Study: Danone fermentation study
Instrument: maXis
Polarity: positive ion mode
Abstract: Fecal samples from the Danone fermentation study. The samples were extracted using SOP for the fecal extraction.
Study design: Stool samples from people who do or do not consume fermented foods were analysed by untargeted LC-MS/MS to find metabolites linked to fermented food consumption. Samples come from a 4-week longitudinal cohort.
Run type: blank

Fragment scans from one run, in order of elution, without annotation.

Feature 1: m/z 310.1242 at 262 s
97.0669/4|100.0233/33|108.0503/5|116.0168/48|117.0168/5|118.0321/39|137.0574/4|158.0741/5|166.9340/8|166.9570/100|167.9601/4|175.1140/6|184.9695/20|197.9979/11|223.0192/30|224.0261/5|231.1736/5|241.0961/4|250.1314/4|254.0605/6|273.1889/4|275.2116/6|279.0786/6|290.1338/5|291.1886/6|293.2108/21|308.1868/6|310.1245/15

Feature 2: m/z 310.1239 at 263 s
100.0213/59|101.0239/5|111.0849/6|116.0179/54|117.0908/5|118.0336/11|139.1188/15|151.1001/9|166.9560/100|184.9656/21|189.1149/6|192.0000/4|194.1307/10|197.9983/10|223.0179/32|224.0300/7|232.0578/7|233.0966/4|254.0640/18|255.0654/6|264.1506/5|279.0834/10|291.1945/9|292.1482/6|293.2141/37|295.2320/5|300.6766/6|310.1259/49

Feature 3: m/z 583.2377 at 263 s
121.0638/5|128.0532/4|129.0700/6|143.0848/17|153.0930/5|159.1187/6|177.1141/5|201.1301/11|213.1233/4|235.0645/4|250.0293/6|272.0183/4|283.1332/4|298.8074/6|349.2029/11|369.1484/6|369.2099/5|403.1704/9|418.0905/5|445.1950/5|463.2087/8|484.1160/5|523.2070/5|548.2431/5|580.3348/5|581.3465/8|581.7354/4|583.2357/100

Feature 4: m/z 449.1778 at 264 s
80.0244/5|97.0995/10|147.1161/6|149.0622/8|152.0553/9|155.0922/6|176.1550/7|179.1070/6|181.0386/5|181.0664/6|196.0381/6|231.0843/6|233.0803/6|236.1597/6|239.0967/6|241.0668/5|245.0761/6|258.0867/6|305.2221/6|328.1866/6|343.3366/7|351.1674/6|359.2596/18|388.0596/6|447.1686/8|447.2316/18|447.2823/9|449.1807/100

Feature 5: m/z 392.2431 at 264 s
81.0693/8|109.1030/7|133.0577/4|135.1191/6|147.0748/4|161.0587/5|163.0289/4|164.0658/3|177.0578/5|177.0924/4|186.0939/4|192.1036/4|199.1135/4|221.0661/4|300.2333/4|310.2121/4|311.2044/12|312.2157/4|328.0247/3|328.2263/82|329.2279/18|346.2406/20|355.1922/4|374.2339/82|375.2328/7|376.2340/4|390.2335/5|392.2421/100

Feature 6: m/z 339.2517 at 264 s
107.0839/2|149.0600/4|153.0884/3|161.1377/2|163.1168/3|177.8812/2|181.1423/3|183.0965/4|189.1177/3|217.1711/3|218.0975/3|247.0938/3|259.1240/3|268.1420/3|277.1927/3|280.1995/4|283.0613/3|289.1087/3|291.1244/2|294.2378/4|303.1916/6|322.6718/2|336.3236/3|337.0536/5|337.1055/100|337.1903/4|337.2312/6|339.2487/56

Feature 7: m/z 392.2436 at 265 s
95.0844/6|121.1007/4|133.0651/5|145.0622/6|146.1028/4|147.0812/12|147.1110/4|151.0408/6|158.1876/4|163.0760/5|173.0954/4|175.0777/4|189.0833/6|198.1023/4|220.1326/4|311.2038/11|312.2046/6|328.2274/100|329.2321/14|346.2353/30|356.2202/7|357.2103/6|373.2417/4|374.2321/67|375.2498/15|376.2363/4|390.2332/4|392.2430/87

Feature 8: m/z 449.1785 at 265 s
118.9214/3|133.0634/5|135.1120/4|146.0844/3|148.0912/4|152.0701/4|156.0729/4|209.0645/4|211.1095/4|233.0818/5|241.0349/3|265.1540/4|270.1142/5|312.0486/4|314.2202/4|333.0981/7|334.0942/4|337.2585/4|351.1682/4|351.1943/3|381.1397/4|394.0454/4|415.3125/4|429.1723/4|430.2914/4|447.2317/4|447.2753/9|449.1790/100

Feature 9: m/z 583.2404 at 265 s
143.0863/8|180.9156/6|185.9913/8|215.0220/7|226.1891/6|229.0996/7|259.0899/8|262.1551/8|267.1302/8|272.8172/6|299.1402/19|337.1135/8|343.1547/13|344.1537/7|377.2365/7|387.1981/7|399.6701/6|403.1828/8|456.0053/6|458.2806/8|463.1909/15|463.2319/7|464.1960/14|497.7408/10|523.2175/18|581.3287/19|581.3644/11|583.2413/100

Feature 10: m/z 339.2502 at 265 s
91.0621/2|99.0473/3|105.9529/2|107.0840/2|126.1329/2|130.0810/2|145.1051/3|157.0673/2|184.0656/4|202.1046/3|213.1166/2|228.0703/4|248.1710/2|305.1870/3|313.1756/2|314.2084/2|332.8696/2|337.1051/100|339.2507/57

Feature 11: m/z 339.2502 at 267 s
83.0832/2|125.0282/2|337.1047/100|337.1788/2|337.2144/3|339.2531/37

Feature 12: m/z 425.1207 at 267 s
81.0728/9|84.0811/6|123.0455/7|147.0466/6|168.9722/7|181.1074/8|193.0862/8|199.1169/7|229.0951/8|239.9990/6|242.0628/7|251.1604/7|264.0826/6|264.2338/7|293.9553/6|310.2053/6|312.1677/10|319.0875/8|355.2563/7|357.2798/7|365.1791/7|381.1031/11|393.1949/7|409.2117/6|409.3169/7|423.1552/9|423.2285/7|425.1195/100

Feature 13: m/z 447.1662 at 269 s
89.0592/8|105.0332/12|122.1048/6|149.0236/39|149.0611/100|150.0251/4|150.0598/10|152.0650/4|163.0737/4|165.0483/3|167.0381/7|193.0862/19|205.1261/3|227.1288/5|237.0743/23|241.1428/11|241.2285/4|245.1378/6|277.2002/4|301.1013/4|327.1412/6|337.2749/4|341.1057/4|390.4492/4|400.1187/5|411.1843/4|429.2527/9|445.2418/4

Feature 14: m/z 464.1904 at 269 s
77.0441/8|89.0611/50|105.0333/10|113.0951/7|148.9914/7|149.0216/45|149.0604/100|150.0313/8|150.0644/10|152.9725/8|167.0824/6|193.0856/21|221.1504/7|225.1284/7|237.0728/61|341.1018/21|343.1935/6|359.0810/8|385.1116/7|387.0760/6|392.8604/6|399.1478/8|401.1648/8|418.1739/10|423.0464/6|461.2680/9|461.3038/8|462.1192/7

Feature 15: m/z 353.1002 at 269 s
105.0322/1|351.2115/1|353.0993/100

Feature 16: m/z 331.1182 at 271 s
83.0844/4|105.0355/8|109.1078/4|121.0291/34|135.0735/5|137.0943/4|139.9780/4|142.1295/4|145.0223/4|149.0591/100|150.0644/11|165.0540/91|166.0624/14|169.0725/4|204.9825/4|205.1257/4|231.0906/4|236.0885/5|260.0234/4|276.1703/4|295.1828/4|298.0694/4|308.1574/4|311.1710/4|312.1695/4|325.1629/4|329.1887/5|329.2312/6

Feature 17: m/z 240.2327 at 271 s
81.0709/4|104.9976/7|105.0343/28|105.8523/6|107.0881/4|117.0996/7|120.0884/4|133.1036/4|156.0725/6|159.0659/5|160.0683/6|163.0757/100|163.1115/4|164.0738/16|177.0028/3|181.0896/3|183.1755/4|196.1360/4|198.1096/5|202.1157/7|206.0842/4|211.0606/5|215.0245/4|217.1543/4|218.0982/7|223.1686/3|227.1021/4|240.2352/36

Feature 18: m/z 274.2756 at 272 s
81.0702/3|100.0738/4|120.0660/3|125.0728/3|132.0453/3|137.0622/3|159.0329/2|161.0838/3|191.1006/2|196.1096/3|202.0500/2|203.0558/3|211.1270/4|219.0491/2|220.0544/3|225.0899/2|226.8787/2|229.9969/4|233.1132/2|240.7234/2|244.0648/5|250.9503/4|252.0743/2|260.1444/3|263.0458/5|268.1617/2|274.2748/100

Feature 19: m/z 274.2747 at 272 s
95.0866/10|99.0793/8|125.0524/10|128.0650/8|131.0853/8|147.1173/7|149.0140/13|162.9911/7|163.1147/8|171.1353/7|175.1428/9|180.0659/8|180.0895/8|181.1546/7|187.1176/8|196.1181/13|211.9869/7|215.0503/9|219.0128/12|220.8845/8|225.0580/9|234.2074/9|251.1412/10|253.0201/8|257.2060/14|259.1254/8|259.2047/8|274.2733/100

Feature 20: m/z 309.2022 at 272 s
115.0423/5|121.0665/7|136.0098/6|151.0977/7|153.0656/8|154.9468/7|169.9902/6|180.0129/7|181.1229/8|182.0822/6|182.0965/7|205.1231/5|213.0529/10|262.1453/7|272.8497/6|281.0764/7|284.1726/6|285.0724/6|291.2018/11|293.1823/13|294.0669/6|294.1758/11|298.1422/6|303.0842/6|307.0994/8|307.1298/12|307.2342/6|309.2052/100

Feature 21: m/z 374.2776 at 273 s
81.0707/2|107.0868/2|123.1179/2|131.0856/4|133.1012/3|145.0997/4|147.1171/4|159.1168/8|161.1352/3|171.1164/3|185.1360/5|199.1457/3|209.1369/3|213.1659/4|227.1449/3|227.1844/2|239.1821/12|245.1550/7|247.1634/2|254.2035/6|255.2133/3|273.1854/3|337.2529/7|338.2499/2|355.2636/100|356.2676/20|357.2679/6|374.2795/11

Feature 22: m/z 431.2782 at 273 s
85.0297/4|111.0420/4|133.1016/9|137.1086/3|148.1261/3|153.0960/4|177.1317/5|183.1222/5|193.1181/3|203.1387/3|231.0494/4|245.0757/4|261.1104/5|263.1270/3|271.2207/6|284.1942/5|320.0527/4|338.1495/6|352.1860/3|352.2725/4|369.2059/4|374.2669/4|381.6817/4|411.2824/5|413.2962/6|415.2226/4|429.2528/7|431.2742/100

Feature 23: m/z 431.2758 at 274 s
85.0631/9|136.0579/12|143.1100/9|156.1357/9|165.9148/8|169.1271/11|187.1330/9|199.0260/8|203.9395/8|221.9691/9|227.1286/13|228.9534/9|229.1973/11|241.1537/9|242.2853/14|244.0196/9|245.1368/11|273.8934/10|337.2526/9|338.0682/10|367.1512/10|376.1147/9|389.6766/9|399.2481/9|414.3102/9|417.2388/9|429.2898/14|431.2758/100

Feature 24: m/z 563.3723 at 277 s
161.1304/3|163.0437/3|182.0303/2|183.0847/2|189.1464/2|216.9157/3|277.1793/3|305.2089/2|319.9342/4|353.0852/3|353.1135/3|390.2564/2|398.2778/3|399.1282/2|401.2235/2|414.2410/3|419.2559/2|425.1950/4|445.2606/4|459.1743/3|465.2682/2|503.1120/2|536.1226/2|544.3438/3|560.3082/5|561.3027/6|561.3576/4|563.3767/100

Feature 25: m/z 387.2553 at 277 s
85.0670/8|90.0538/8|105.0353/8|107.0843/13|145.0656/11|147.0827/8|157.0991/9|191.1009/10|197.0784/8|199.1194/8|203.1237/9|206.0914/9|227.1309/12|233.1572/12|245.1011/18|259.2100/9|293.2133/8|296.1575/8|296.9164/11|326.6906/9|351.0964/12|351.2288/10|369.2408/15|371.2594/14|374.2601/8|385.2903/16|385.3126/12|387.2518/100

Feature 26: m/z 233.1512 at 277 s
83.0865/6|85.0939/8|133.0867/4|136.0384/10|147.0748/9|172.1155/7|175.0718/6|178.1399/6|178.9988/7|185.0999/8|188.1347/7|190.1062/7|203.0282/5|207.0559/6|209.0488/8|209.0656/10|209.0913/7|209.9433/4|210.0244/7|210.9530/8|211.0444/6|211.9451/6|215.0632/6|220.0883/13|221.0324/7|221.1084/5|221.9852/7|233.1528/100

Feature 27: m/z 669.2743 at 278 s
117.9900/3|142.0770/4|169.1033/7|227.1411/9|245.1205/3|260.1349/3|263.1343/3|327.1545/3|337.1011/5|353.0882/5|357.1884/3|413.2514/3|459.7649/4|489.2023/7|549.2274/4|550.2308/5|551.2382/5|568.9446/3|609.2493/12|610.2526/3|614.5335/3|618.2770/4|643.0916/3|652.5804/3|665.4503/3|666.8600/3|667.2764/3|669.2737/100

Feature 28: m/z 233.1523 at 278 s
123.0096/15|134.0574/16|167.0192/12|171.0087/16|179.0600/16|185.0396/22|186.9850/11|194.9983/9|201.1147/18|205.0333/12|209.0318/9|209.0535/15|216.1754/16|217.1685/18|217.2322/17|222.1021/16|225.0069/16|233.1503/100

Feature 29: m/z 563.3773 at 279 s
149.0966/2|161.1022/3|167.1058/2|175.1516/3|261.1119/3|262.1198/3|267.1367/2|291.1650/2|303.1682/2|310.0573/2|321.2073/2|321.2524/3|349.1138/2|355.1693/2|355.6804/2|375.2396/2|388.2135/2|407.0517/2|443.0737/2|449.1679/2|449.2960/3|485.5281/3|494.1019/2|509.1980/2|533.6777/2|545.0342/2|561.3366/5|563.3758/100

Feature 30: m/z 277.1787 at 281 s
99.0860/3|123.0414/3|130.0676/3|135.1159/3|136.0453/3|144.0897/3|147.1001/3|156.0989/3|161.0973/3|176.0755/3|178.0963/3|189.1184/3|193.0349/4|206.9799/3|207.9830/3|216.1257/4|224.1165/5|225.1313/3|229.9905/6|233.1283/3|235.1718/5|242.1320/6|254.1272/3|260.8046/3|261.2228/4|263.1433/5|267.8901/3|277.1774/100

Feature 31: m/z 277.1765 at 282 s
79.0562/3|85.0702/4|121.0922/5|144.0273/3|149.1321/3|161.1337/3|168.9255/3|181.0864/3|183.9197/3|189.0435/3|192.0771/5|194.0934/4|206.9892/3|222.1295/3|222.9156/5|223.0715/3|225.1385/3|229.9937/3|231.0567/3|235.1724/9|236.1758/8|244.8475/4|248.7750/4|253.1413/4|254.1447/10|256.1785/3|273.9506/4|277.1796/100

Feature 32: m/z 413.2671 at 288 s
138.1271/2|147.1276/2|159.1184/2|221.1557/2|250.9699/2|263.0540/2|287.1365/3|288.1374/2|290.1450/2|296.1844/3|327.1734/2|330.1724/2|337.1389/2|339.2592/3|345.1987/3|350.0580/2|352.2376/2|363.3059/2|369.0609/2|376.0221/2|379.2952/2|381.2307/2|393.2855/2|395.2610/2|402.2625/2|410.7634/3|411.2779/6|413.2647/100

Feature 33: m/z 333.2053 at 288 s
105.0297/5|111.0826/5|123.0467/6|133.1232/6|137.0989/7|138.1014/6|149.0615/100|149.0960/5|150.0660/10|170.9472/6|177.1281/5|179.1053/6|182.9015/5|201.0969/7|205.0741/6|205.1225/7|213.1007/9|223.0941/9|237.0793/5|271.1086/6|277.2133/6|283.0882/6|285.1473/5|298.2798/5|313.1495/5|317.2125/28|331.2883/7|333.2024/78

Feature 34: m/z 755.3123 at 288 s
83.0433/5|125.0626/6|185.1260/5|195.1182/17|223.1965/6|240.2698/8|247.0886/5|253.1323/6|253.1611/13|349.1662/8|361.1306/5|365.1236/6|365.1455/6|365.1937/8|388.3606/6|393.2124/5|395.1793/8|395.2358/10|427.1921/5|432.3726/6|455.2040/6|564.4552/7|608.4731/6|635.2549/11|695.2879/17|749.0624/6|753.4888/7|755.3152/100

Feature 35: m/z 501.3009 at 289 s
127.1136/9|133.1021/10|137.0951/14|137.1336/13|162.0209/11|185.0399/11|185.0966/9|193.1175/11|205.1595/9|237.1053/10|260.2599/15|261.0778/12|261.1081/22|275.0792/9|282.1876/9|303.1569/10|305.2505/19|323.0780/10|343.1603/9|356.2307/11|398.2733/12|419.2500/11|445.2357/10|465.2548/9|485.2762/14|485.3317/15|499.3346/23|501.3001/100

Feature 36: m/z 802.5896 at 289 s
85.0298/9|119.0895/10|129.1197/10|149.0999/8|157.1068/10|169.0894/13|186.9934/8|200.1326/10|288.1215/8|335.2220/8|339.0552/9|371.0694/8|395.2460/8|413.2691/27|432.3741/18|445.1826/14|476.3947/23|479.9366/8|499.4795/9|517.2546/8|530.1078/8|546.2658/10|564.4404/14|636.1628/9|709.3654/9|725.0344/10|732.7852/8|802.5867/100

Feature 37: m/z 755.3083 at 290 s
133.0897/2|153.0698/3|161.0966/4|193.1024/4|195.1194/3|253.1608/4|253.1850/2|260.2084/3|285.0797/2|313.1789/5|365.1397/5|390.1360/2|395.1757/4|426.1599/3|455.2045/3|508.3451/2|514.1364/2|526.1281/2|564.2112/3|618.6480/3|635.2626/4|636.2815/4|695.2936/18|696.2910/4|733.0834/3|740.0748/2|753.5119/2|755.3107/100

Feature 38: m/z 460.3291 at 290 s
105.0345/15|119.0889/15|149.0972/15|176.8927/20|223.0775/16|255.1010/20|274.1043/24|274.2501/17|304.2659/18|323.2434/15|351.1892/20|351.2594/16|379.1719/16|394.2922/29|400.0107/17|409.7668/17|424.3055/36|442.3178/28|443.2714/22|443.3219/24|444.2019/16|450.7835/16|457.3086/34|457.3754/17|457.8097/19|458.3373/20|458.3875/16|460.3270/100

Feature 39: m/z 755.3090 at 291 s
145.0979/6|195.1201/6|197.1341/5|254.1614/3|263.0523/3|313.1824/6|321.2707/3|335.1577/4|337.1023/4|369.2906/4|391.2578/4|395.1794/4|395.9125/3|409.1628/4|409.8860/4|455.2028/5|530.2618/4|572.2145/4|575.2563/6|635.2722/10|636.2773/6|655.2233/4|692.4622/4|695.2859/19|696.2951/12|702.5687/3|753.4195/4|755.3109/100

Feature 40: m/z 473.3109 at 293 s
81.0681/6|123.0784/6|137.0609/8|153.0942/7|160.9939/7|163.0789/7|167.1071/7|184.0715/6|213.0209/5|219.1343/6|228.1904/6|229.0308/6|250.8210/9|261.1097/6|285.1883/5|346.7458/6|357.2785/9|363.1173/5|379.1106/5|427.2560/6|439.2163/6|455.2963/33|456.3115/9|467.1266/7|470.4356/22|471.3047/13|471.4332/30|473.3067/100

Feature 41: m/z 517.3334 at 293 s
83.0837/8|125.0965/10|129.0758/9|165.1234/10|166.0960/8|229.1957/9|250.9156/9|259.1276/9|281.1880/8|343.1874/9|373.2027/9|389.1536/10|392.0235/9|401.2295/8|431.2495/23|433.1837/9|437.1766/9|457.0113/11|462.3343/9|466.2522/12|471.1685/10|495.2689/10|499.3105/8|500.3399/15|501.3263/8|515.1364/8|515.1743/10|517.3334/100

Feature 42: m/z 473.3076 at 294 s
83.0877/5|122.0338/5|163.0773/6|175.1503/5|191.1282/11|198.9835/6|209.1539/5|215.1813/6|233.0777/8|261.1154/5|263.1868/6|284.7129/5|289.1547/7|300.2801/6|322.3133/9|334.1427/6|363.1027/6|371.1999/6|373.1943/9|376.2082/6|413.2379/6|429.2407/6|447.2417/8|455.3001/15|465.1285/5|471.3061/7|471.4426/6|473.3103/100

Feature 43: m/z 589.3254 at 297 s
95.0497/38|131.0771/38|143.0712/43|196.1322/52|209.0763/40|227.1297/100|261.1140/47|279.1605/69|287.9750/41|307.1947/43|329.2140/43|347.1905/49|379.1112/49|401.2140/69|413.2526/52|415.2348/60|447.2514/65|463.2195/43|475.2962/41|490.2382/41|507.7484/40|524.9902/43|551.4086/57|552.4605/40|553.3055/56|571.3094/94|574.2656/51|587.3604/88

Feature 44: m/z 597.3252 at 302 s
121.0696/3|124.0832/2|193.0877/2|211.0894/3|259.0911/4|297.1619/3|305.1709/2|351.1799/2|387.2433/4|401.6862/2|408.7481/2|409.2185/11|410.2275/5|411.2580/4|415.2726/3|437.2156/5|445.2319/2|447.2474/2|467.1865/2|557.0476/2|559.2817/3|559.3216/3|581.9351/2|594.3317/2|594.4549/2|595.2322/2|595.3455/13|597.3255/100

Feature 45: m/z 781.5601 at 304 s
183.1194/9|199.1458/7|213.1612/7|225.1667/6|309.2542/6|325.2527/20|326.2581/8|337.2541/57|338.2584/13|353.2471/9|354.2491/5|355.2620/70|356.2673/21|357.2787/43|358.2811/10|371.2587/48|372.2628/15|373.2734/100|374.2762/27|375.2886/10|389.1693/32|389.2681/53|390.1749/10|390.2729/17|391.2782/10|437.1865/6|763.5567/11|764.5541/6

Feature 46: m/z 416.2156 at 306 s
107.0857/2|119.0861/100|120.0893/10|135.0811/14|416.2138/2

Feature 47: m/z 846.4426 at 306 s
119.0863/20|135.0806/7|281.1364/5|415.2113/31|416.2148/7|432.2395/11|433.2422/3|434.1909/2|437.1936/100|438.1994/9

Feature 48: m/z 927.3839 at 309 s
131.0831/5|172.1254/4|219.1206/5|247.1470/3|305.1972/4|306.1915/4|321.9204/4|335.2392/4|365.2133/7|369.1908/4|437.1982/7|571.3683/4|618.3227/3|645.2828/4|678.9807/4|687.2869/5|748.3231/4|790.9926/10|807.3445/11|808.3487/6|867.3653/25|868.3751/7|869.3557/4|922.9426/9|923.0161/71|924.0223/22|925.0159/5|927.3840/100

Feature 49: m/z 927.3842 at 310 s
175.1162/3|181.1036/2|247.1547/3|247.9361/7|248.9254/3|305.1931/3|365.2137/5|437.1989/6|517.3952/3|567.2517/3|615.2144/3|617.2733/4|618.2797/3|678.9853/6|679.9807/2|688.3124/4|747.3090/5|789.9991/4|790.9925/6|807.3389/7|808.3560/4|867.3674/21|868.3610/7|869.3688/3|923.0145/47|924.0150/22|925.0108/3|927.3843/100

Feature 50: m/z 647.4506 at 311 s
133.0846/2|334.2050/2|335.2210/100|336.2220/15|337.1086/17|337.2328/16|338.1073/4|338.2377/3|421.1365/2|437.1812/2|468.1420/2

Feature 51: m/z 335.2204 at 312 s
80.0566/1|84.0821/2|89.9634/2|131.0845/2|149.0605/4|150.1384/2|165.1254/2|169.1168/1|174.9788/2|176.0275/2|202.1278/1|217.1003/1|226.1389/1|245.0589/2|251.1211/2|258.0887/2|259.1983/2|271.1375/1|275.1954/2|277.1044/1|280.1113/1|283.2105/1|305.1786/2|313.0879/1|314.1160/2|321.3846/1|333.3276/2|335.2192/100
